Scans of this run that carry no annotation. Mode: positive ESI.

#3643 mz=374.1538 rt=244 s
243.050 100%; 302.163 15%; 152.062 11%; 170.055 11%; 171.057 11%; 56.971 7%; 86.098 7%; 117.961 7%; 132.108 7%; 154.032 7%;
156.016 7%; 197.043 7%; 200.013 7%; 225.045 7%; 261.058 7%; 301.155 7%; 320.156 7%; 329.135 7%; 354.109 7%; 357.117 7%;
43.054 4%; 60.060 4%; 65.968 4%; 81.998 4%; 127.172 4%; 141.041 4%; 159.945 4%; 184.022 4%; 186.026 4%; 188.003 4%;
189.074 4%; 190.021 4%; 195.030 4%; 198.945 4%; 210.160 4%; 213.036 4%

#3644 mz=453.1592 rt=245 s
321.108 100%; 322.118 17%; 190.015 13%; 339.120 13%; 152.066 8%; 243.048 8%; 331.124 8%; 337.125 8%; 423.212 8%; 453.156 8%;
57.032 4%; 132.105 4%; 133.059 4%; 170.049 4%; 171.011 4%; 174.048 4%; 208.018 4%; 236.764 4%; 251.129 4%; 256.061 4%;
273.085 4%; 277.068 4%; 278.155 4%; 280.052 4%; 288.131 4%; 303.104 4%; 303.794 4%; 319.166 4%; 320.098 4%; 335.149 4%;
346.377 4%; 354.064 4%; 357.027 4%; 371.703 4%; 393.143 4%; 409.121 4%

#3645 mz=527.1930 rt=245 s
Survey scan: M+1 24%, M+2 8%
306.094 100%; 174.044 31%; 395.121 5%; 152.062 4%; 328.050 4%; 330.115 4%; 244.092 3%; 321.113 3%; 486.029 3%

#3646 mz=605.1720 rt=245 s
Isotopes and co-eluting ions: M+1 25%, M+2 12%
322.068 100%; 306.089 3%

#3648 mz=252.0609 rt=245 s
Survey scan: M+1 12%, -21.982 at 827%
56.966 100%; 170.055 86%; 124.047 74%; 140.045 48%; 108.014 32%; 152.042 21%; 72.961 16%; 122.028 16%; 84.963 13%; 142.063 13%;
100.993 10%; 128.993 10%; 151.092 10%; 188.069 10%; 67.983 6%; 78.987 6%; 79.985 6%; 82.000 6%; 82.982 6%; 96.986 6%;
97.994 6%; 111.014 6%; 125.033 6%; 138.096 6%; 139.001 6%; 155.129 6%; 40.972 3%; 59.052 3%; 83.984 3%; 86.980 3%;
107.042 3%; 108.997 3%; 109.992 3%; 114.987 3%; 117.074 3%; 126.024 3%

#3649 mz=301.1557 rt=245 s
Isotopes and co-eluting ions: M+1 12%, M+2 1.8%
170.055 100%; 56.965 29%; 153.026 29%; 124.045 23%; 86.098 20%; 140.043 17%; 188.065 12%; 72.962 10%; 152.040 7%; 142.056 6%;
171.039 5%; 283.146 5%; 122.031 4%; 284.130 4%; 81.996 3%; 84.962 3%; 97.997 3%; 98.978 3%; 108.017 3%; 226.014 3%

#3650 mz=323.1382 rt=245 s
240.997 100%; 170.055 69%; 171.040 51%; 98.980 41%; 132.106 41%; 191.020 41%; 86.098 31%; 153.033 31%; 152.042 20%; 188.073 20%;
190.022 20%; 210.050 20%; 218.038 20%; 259.007 20%; 301.150 20%; 305.175 20%; 67.988 10%; 76.039 10%; 81.959 10%; 83.979 10%;
85.065 10%; 87.103 10%; 108.013 10%; 115.041 10%; 126.994 10%; 142.070 10%; 162.065 10%; 176.031 10%; 176.993 10%; 178.021 10%;
179.052 10%; 181.948 10%; 184.060 10%; 205.031 10%; 239.144 10%; 240.265 10%

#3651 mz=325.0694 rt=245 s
40.960 100%; 242.991 58%; 198.979 43%; 171.033 29%; 67.969 14%; 74.000 14%; 86.095 14%; 98.982 14%; 99.983 14%; 113.042 14%;
117.962 14%; 136.079 14%; 145.006 14%; 172.055 14%; 178.096 14%; 184.139 14%; 190.007 14%; 192.011 14%; 193.113 14%; 197.041 14%;
208.022 14%; 224.135 14%; 226.007 14%; 228.053 14%; 237.062 14%; 240.993 14%; 248.164 14%; 252.945 14%; 265.001 14%; 270.897 14%;
289.027 14%; 290.040 14%; 305.806 14%; 308.308 14%; 318.913 14%; 41.954 12%

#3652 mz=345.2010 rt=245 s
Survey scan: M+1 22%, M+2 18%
304.169 100%; 214.100 94%; 285.174 67%; 170.053 53%; 86.102 22%; 168.094 22%; 173.070 22%; 286.169 17%; 153.033 13%; 155.038 13%;
239.168 13%; 267.174 13%; 287.149 13%; 303.187 13%; 56.962 9%; 82.998 9%; 127.066 9%; 130.935 9%; 143.060 9%; 152.064 9%;
154.074 9%; 156.048 9%; 191.080 9%; 197.071 9%; 237.149 9%; 322.189 9%; 134.119 4%; 140.015 4%; 145.075 4%; 169.914 4%;
171.037 4%; 172.042 4%; 179.058 4%; 180.981 4%; 196.089 4%; 222.147 4%

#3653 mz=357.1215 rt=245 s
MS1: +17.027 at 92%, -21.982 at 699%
357.122 100%; 74.075 34%; 226.011 34%; 256.021 34%; 304.172 34%; 57.048 23%; 154.937 23%; 170.066 23%; 193.051 23%; 254.012 23%;
256.977 23%; 285.193 23%; 337.120 23%; 89.115 11%; 91.080 11%; 139.064 11%; 152.062 11%; 164.023 11%; 164.151 11%; 168.096 11%;
173.079 11%; 181.119 11%; 185.065 11%; 186.978 11%; 191.078 11%; 192.023 11%; 197.147 11%; 202.976 11%; 205.067 11%; 206.905 11%;
209.124 11%; 209.993 11%; 214.104 11%; 226.982 11%; 228.023 11%; 232.101 11%

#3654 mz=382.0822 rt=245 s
250.036 100%; 190.011 22%; 99.095 13%; 42.067 5%; 86.099 5%; 98.980 5%; 120.083 5%; 208.018 5%

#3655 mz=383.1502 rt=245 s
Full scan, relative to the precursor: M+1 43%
323.143 100%; 250.034 66%; 301.152 54%; 383.151 54%; 270.055 46%; 251.042 36%; 86.098 18%; 99.091 18%; 190.013 18%; 252.058 18%;
319.171 18%; 48.054 9%; 51.054 9%; 56.057 9%; 86.869 9%; 98.978 9%; 100.054 9%; 107.954 9%; 120.987 9%; 121.131 9%;
139.865 9%; 144.131 9%; 155.077 9%; 156.961 9%; 170.068 9%; 208.006 9%; 225.980 9%; 240.021 9%; 240.986 9%; 246.736 9%;
254.064 9%; 255.156 9%; 283.139 9%; 284.308 9%; 294.078 9%; 308.032 9%

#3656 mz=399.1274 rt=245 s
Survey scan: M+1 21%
399.126 100%; 286.038 93%; 97.030 14%; 268.034 14%; 155.082 10%; 172.946 10%; 177.895 10%; 183.158 10%; 195.999 10%; 228.046 10%;
240.023 10%; 250.099 10%; 256.975 10%; 270.055 10%; 323.143 10%; 357.114 10%; 358.132 10%; 374.045 10%; 383.148 10%; 156.957 5%;
158.832 5%; 184.948 5%; 185.069 5%; 190.015 5%; 197.151 5%; 200.075 5%; 200.948 5%; 210.066 5%; 221.992 5%; 227.075 5%;
238.004 5%; 241.017 5%; 249.026 5%; 288.076 5%; 289.263 5%; 301.143 5%

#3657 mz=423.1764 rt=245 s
140.073 100%; 250.032 87%; 337.120 17%; 96.083 7%; 382.078 7%; 399.132 7%; 152.062 5%; 176.072 5%; 190.013 5%; 204.032 5%;
222.120 5%; 225.144 5%; 346.123 5%; 352.408 5%; 399.469 5%

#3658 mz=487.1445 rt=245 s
355.094 100%; 140.072 17%; 174.048 17%; 250.034 17%; 337.089 17%; 190.005 11%; 329.059 11%; 346.123 11%; 356.095 11%; 374.230 11%;
443.719 11%; 152.054 6%; 161.008 6%; 176.056 6%; 186.102 6%; 204.036 6%; 208.018 6%; 228.146 6%; 257.031 6%; 258.966 6%;
264.054 6%; 266.088 6%; 271.158 6%; 273.082 6%; 287.104 6%; 302.004 6%; 314.875 6%; 326.103 6%; 328.063 6%; 331.043 6%;
332.215 6%; 333.735 6%; 339.076 6%; 344.066 6%; 359.189 6%; 367.122 6%

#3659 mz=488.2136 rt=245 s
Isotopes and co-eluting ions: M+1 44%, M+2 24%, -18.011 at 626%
152.061 100%; 356.101 60%; 174.046 45%; 101.860 30%; 137.110 30%; 257.031 30%; 355.102 30%; 357.112 30%; 416.818 30%; 454.164 30%;
113.064 15%; 156.162 15%; 168.915 15%; 179.952 15%; 216.201 15%; 222.040 15%; 255.901 15%; 294.010 15%; 295.125 15%; 298.102 15%;
306.094 15%; 315.002 15%; 321.017 15%; 323.158 15%; 325.020 15%; 337.081 15%; 343.125 15%; 358.374 15%; 361.096 15%; 376.825 15%;
384.254 15%; 397.096 15%; 399.800 15%; 410.931 15%; 414.655 15%; 424.236 15%

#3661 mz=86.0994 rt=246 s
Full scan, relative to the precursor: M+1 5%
43.055 100%; 41.041 96%; 44.052 69%; 57.060 10%; 86.099 10%; 42.036 5%; 43.925 5%; 45.911 5%; 53.017 5%; 54.012 5%;
71.075 5%; 44.958 4%; 46.949 4%; 48.076 4%; 56.056 4%; 68.095 4%; 69.963 4%; 72.106 4%; 74.046 4%

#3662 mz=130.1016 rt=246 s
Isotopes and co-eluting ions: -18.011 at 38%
70.067 100%; 41.040 5%

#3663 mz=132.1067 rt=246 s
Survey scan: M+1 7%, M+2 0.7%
44.051 100%; 43.055 60%; 41.040 30%; 86.099 27%

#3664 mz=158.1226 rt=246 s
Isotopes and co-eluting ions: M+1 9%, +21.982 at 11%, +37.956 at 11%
158.123 100%; 86.098 43%; 58.066 29%; 98.099 29%; 84.082 17%; 44.052 17%; 72.045 12%; 112.114 12%; 70.066 9%; 95.050 9%;
98.978 9%; 67.057 7%; 102.059 7%; 140.108 7%; 41.039 5%; 43.059 5%; 55.058 5%; 56.050 5%; 57.939 5%; 65.040 5%;
69.073 5%; 73.066 5%; 113.067 5%; 129.063 5%; 130.068 5%; 46.029 2%; 57.060 2%; 60.056 2%; 68.050 2%; 71.074 2%;
74.063 2%; 76.940 2%; 97.092 2%; 99.979 2%; 114.090 2%; 122.940 2%

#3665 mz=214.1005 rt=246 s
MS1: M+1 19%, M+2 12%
83.000 100%; 86.102 52%; 168.096 39%; 44.052 26%; 69.074 26%; 94.016 26%; 111.010 26%; 126.046 26%; 154.043 26%; 158.128 26%;
40.047 13%; 56.967 13%; 58.062 13%; 67.055 13%; 75.007 13%; 84.077 13%; 95.000 13%; 96.930 13%; 98.099 13%; 98.976 13%;
101.131 13%; 102.099 13%; 109.849 13%; 112.082 13%; 113.018 13%; 121.010 13%; 121.879 13%; 166.081 13%; 172.943 13%; 186.093 13%;
141.891 11%; 155.047 11%; 157.142 11%; 157.976 11%; 159.166 11%; 159.831 11%

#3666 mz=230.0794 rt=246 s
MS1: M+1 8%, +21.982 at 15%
98.978 100%; 56.967 10%; 153.027 7%; 108.014 6%; 124.048 4%

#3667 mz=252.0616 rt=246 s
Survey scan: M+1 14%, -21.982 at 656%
56.965 100%; 124.045 99%; 170.055 76%; 140.038 39%; 108.017 38%; 142.056 27%; 72.962 18%; 128.991 15%; 84.962 13%; 122.034 13%;
152.042 13%; 82.000 10%; 83.980 10%; 98.979 10%; 188.073 10%; 71.950 5%; 81.006 5%; 86.100 5%; 96.998 5%; 100.997 5%;
147.000 5%; 151.092 5%; 153.029 5%; 155.037 5%; 156.039 5%; 159.020 5%; 204.034 5%; 212.213 5%

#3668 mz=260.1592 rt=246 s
98.978 100%; 85.029 43%; 86.096 13%; 56.965 4%; 170.053 4%; 252.183 3%

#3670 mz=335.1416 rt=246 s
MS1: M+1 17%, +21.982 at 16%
204.036 100%; 186.035 20%; 147.017 17%; 176.043 16%; 67.983 14%; 174.029 10%; 56.965 8%; 160.050 8%; 190.023 8%; 222.057 8%;
335.147 8%; 170.055 6%; 178.059 5%; 214.961 5%; 72.083 3%; 72.963 3%; 133.001 3%; 145.003 3%; 148.993 3%; 150.004 3%;
152.062 3%; 158.026 3%; 172.009 3%; 179.018 3%; 205.009 3%; 317.133 3%

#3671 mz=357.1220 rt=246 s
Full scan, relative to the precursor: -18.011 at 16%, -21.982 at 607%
357.125 100%; 74.075 52%; 204.044 52%; 186.028 21%; 214.959 21%; 222.053 21%; 226.959 21%; 244.031 21%; 256.971 21%; 270.074 21%;
286.034 21%; 337.136 21%; 56.971 10%; 98.978 10%; 111.140 10%; 112.919 10%; 140.918 10%; 144.960 10%; 147.024 10%; 152.062 10%;
178.094 10%; 186.993 10%; 190.024 10%; 194.062 10%; 202.978 10%; 205.011 10%; 215.932 10%; 220.990 10%; 225.243 10%; 226.018 10%;
226.126 10%; 228.034 10%; 238.015 10%; 239.003 10%; 240.999 10%; 254.010 10%

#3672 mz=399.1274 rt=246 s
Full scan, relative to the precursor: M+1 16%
286.034 100%; 256.975 29%; 358.061 18%; 70.063 12%; 250.101 12%; 256.099 12%; 268.025 12%; 313.139 12%; 357.125 12%; 60.053 6%;
74.063 6%; 85.103 6%; 97.033 6%; 98.983 6%; 102.061 6%; 116.047 6%; 126.947 6%; 136.059 6%; 139.849 6%; 152.055 6%;
155.088 6%; 183.084 6%; 193.938 6%; 196.062 6%; 208.040 6%; 225.986 6%; 227.078 6%; 227.991 6%; 231.226 6%; 237.021 6%;
239.993 6%; 240.997 6%; 254.010 6%; 270.051 6%; 273.057 6%; 274.981 6%

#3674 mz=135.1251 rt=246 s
46.075 100%; 44.052 75%; 89.118 63%; 45.058 39%; 43.055 15%; 40.032 7%; 41.039 7%; 58.077 7%; 72.093 7%; 42.050 4%;
53.979 4%; 60.088 4%; 61.078 4%; 76.086 4%; 80.019 4%; 43.943 3%; 46.960 3%; 47.071 3%; 49.037 3%; 49.910 3%;
51.076 3%; 51.946 3%; 56.020 3%; 62.051 3%; 77.042 3%; 92.940 3%; 94.104 3%; 95.875 3%; 97.958 3%; 101.890 3%;
102.022 3%; 104.956 3%; 107.855 3%; 108.972 3%; 109.893 3%; 115.092 3%

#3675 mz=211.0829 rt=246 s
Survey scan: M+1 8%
56.966 100%; 108.014 18%; 122.036 18%; 100.997 13%; 124.050 13%; 140.045 13%; 61.950 9%; 68.024 9%; 68.967 9%; 71.956 9%;
83.979 9%; 89.118 9%; 125.032 9%; 128.977 9%; 129.159 9%; 140.925 9%; 170.057 9%; 65.057 4%; 67.053 4%; 70.068 4%;
72.959 4%; 81.005 4%; 82.003 4%; 82.981 4%; 84.966 4%; 86.098 4%; 97.006 4%; 97.997 4%; 109.997 4%; 112.040 4%;
120.857 4%; 123.014 4%; 135.072 4%; 142.065 4%; 152.045 4%; 177.057 4%

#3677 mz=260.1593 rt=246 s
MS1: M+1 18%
98.976 100%; 85.029 36%; 86.098 4%; 54.985 3%; 103.040 3%; 144.109 3%

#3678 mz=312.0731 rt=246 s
170.051 100%; 98.978 44%; 198.987 29%; 56.964 20%; 124.047 14%; 85.032 10%; 149.031 10%; 72.965 7%; 122.033 7%; 140.042 7%;
152.047 7%; 156.964 7%; 180.968 7%; 182.992 7%; 188.075 7%; 230.076 7%; 126.025 3%; 138.958 3%; 142.070 3%; 153.005 3%;
161.940 3%; 173.166 3%; 182.070 3%; 190.028 3%; 194.093 3%; 201.082 3%; 207.048 3%; 222.812 3%; 233.096 3%; 236.064 3%;
236.837 3%; 245.145 3%; 250.088 3%; 252.078 3%; 253.045 3%; 254.041 3%

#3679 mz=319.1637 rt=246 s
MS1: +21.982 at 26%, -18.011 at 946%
261.148 100%; 170.057 55%; 188.069 55%; 198.987 55%; 62.004 37%; 86.102 37%; 120.078 37%; 153.029 37%; 187.049 37%; 236.098 37%;
301.143 37%; 63.082 18%; 97.968 18%; 124.022 18%; 126.060 18%; 129.970 18%; 132.095 18%; 140.032 18%; 142.073 18%; 143.142 18%;
144.058 18%; 146.930 18%; 152.038 18%; 153.856 18%; 154.027 18%; 167.936 18%; 172.863 18%; 174.042 18%; 174.965 18%; 182.089 18%;
204.044 18%; 221.019 18%; 232.962 18%; 234.779 18%; 253.124 18%; 255.142 18%

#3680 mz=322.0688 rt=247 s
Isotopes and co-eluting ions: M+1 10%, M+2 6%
190.019 100%; 204.040 30%; 56.965 12%; 67.982 12%; 305.195 12%; 319.151 12%; 49.053 6%; 62.937 6%; 70.999 6%; 74.062 6%;
82.000 6%; 98.979 6%; 106.986 6%; 112.027 6%; 118.961 6%; 122.885 6%; 130.055 6%; 132.930 6%; 146.840 6%; 147.025 6%;
170.005 6%; 174.048 6%; 176.048 6%; 186.032 6%; 191.029 6%; 193.786 6%; 194.007 6%; 194.940 6%; 195.173 6%; 201.166 6%;
205.011 6%; 211.764 6%; 219.941 6%; 221.944 6%; 222.088 6%; 227.866 6%

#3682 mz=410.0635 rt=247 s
328.048 100%; 204.042 19%; 174.042 17%; 214.961 16%; 238.002 9%; 346.066 9%; 369.112 9%; 127.105 7%; 149.034 7%; 410.063 7%;
86.100 4%; 100.903 4%; 166.096 4%; 219.226 4%; 249.921 4%; 252.069 4%

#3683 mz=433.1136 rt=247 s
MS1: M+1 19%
433.117 100%; 328.053 25%; 332.046 20%; 320.023 15%; 342.054 15%; 174.038 10%; 204.042 10%; 214.963 10%; 258.110 10%; 286.034 10%;
302.009 10%; 341.028 10%; 346.134 10%; 392.093 10%; 163.962 5%; 181.072 5%; 189.044 5%; 199.019 5%; 220.951 5%; 222.049 5%;
228.000 5%; 234.979 5%; 238.137 5%; 242.884 5%; 243.052 5%; 244.031 5%; 250.116 5%; 259.996 5%; 269.843 5%; 284.114 5%;
288.029 5%; 289.988 5%; 295.021 5%; 301.152 5%; 302.165 5%; 306.106 5%

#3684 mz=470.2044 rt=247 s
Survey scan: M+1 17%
470.207 100%; 328.053 17%; 178.950 8%; 211.143 8%; 226.007 8%; 252.072 8%; 295.202 8%; 339.113 8%; 357.131 8%; 368.974 8%;
410.063 8%; 413.659 8%; 429.148 8%; 141.117 4%; 152.059 4%; 161.938 4%; 169.100 4%; 175.909 4%; 179.127 4%; 185.099 4%;
189.076 4%; 211.953 4%; 220.187 4%; 249.084 4%; 249.772 4%; 256.975 4%; 267.188 4%; 268.170 4%; 271.309 4%; 286.335 4%;
346.050 4%; 354.961 4%; 355.094 4%; 358.098 4%; 362.673 4%; 375.149 4%

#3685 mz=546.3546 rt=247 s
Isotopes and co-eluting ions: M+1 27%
546.358 100%; 129.106 89%; 260.207 46%; 242.197 28%; 86.099 21%; 373.295 15%; 287.157 9%; 84.082 8%; 528.333 6%; 415.244 3%;
243.177 3%; 433.269 3%

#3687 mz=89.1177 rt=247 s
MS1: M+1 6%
43.030 100%; 72.081 48%; 42.021 32%; 44.061 16%; 45.047 16%; 57.058 16%; 41.052 14%; 45.918 14%; 46.073 14%; 48.906 14%;
55.057 14%; 58.030 14%; 59.945 14%; 60.071 14%; 60.918 14%; 63.989 14%; 70.933 14%; 71.895 14%; 73.094 14%; 75.050 14%;
80.114 14%

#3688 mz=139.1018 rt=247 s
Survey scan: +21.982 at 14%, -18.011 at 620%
81.047 100%; 56.966 56%; 54.034 36%; 52.015 4%; 122.076 4%; 123.099 4%; 126.980 4%

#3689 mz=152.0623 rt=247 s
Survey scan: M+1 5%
135.035 100%; 110.038 32%; 152.066 12%; 55.031 7%; 107.077 7%; 81.047 5%; 43.030 4%; 82.044 4%; 134.049 4%

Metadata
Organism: Homo sapiens
Acquired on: ABI Sciex 6600 TripleTOF
Preparation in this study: Cells extracted with acetonitrile:methanol:water 2:2:1 with labeled internal standards, homogenized, sonicated, dried, reconstituted in 50% acetonitrile; HILIC (BEH Amide) UPLC with TripleTOF 6600 IDA, positive mode.
Strain: MCF-7
Material: breast cancer cells
Genotype: YEATS6 knockdown
Run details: sample source: MCF-7 cell
Project: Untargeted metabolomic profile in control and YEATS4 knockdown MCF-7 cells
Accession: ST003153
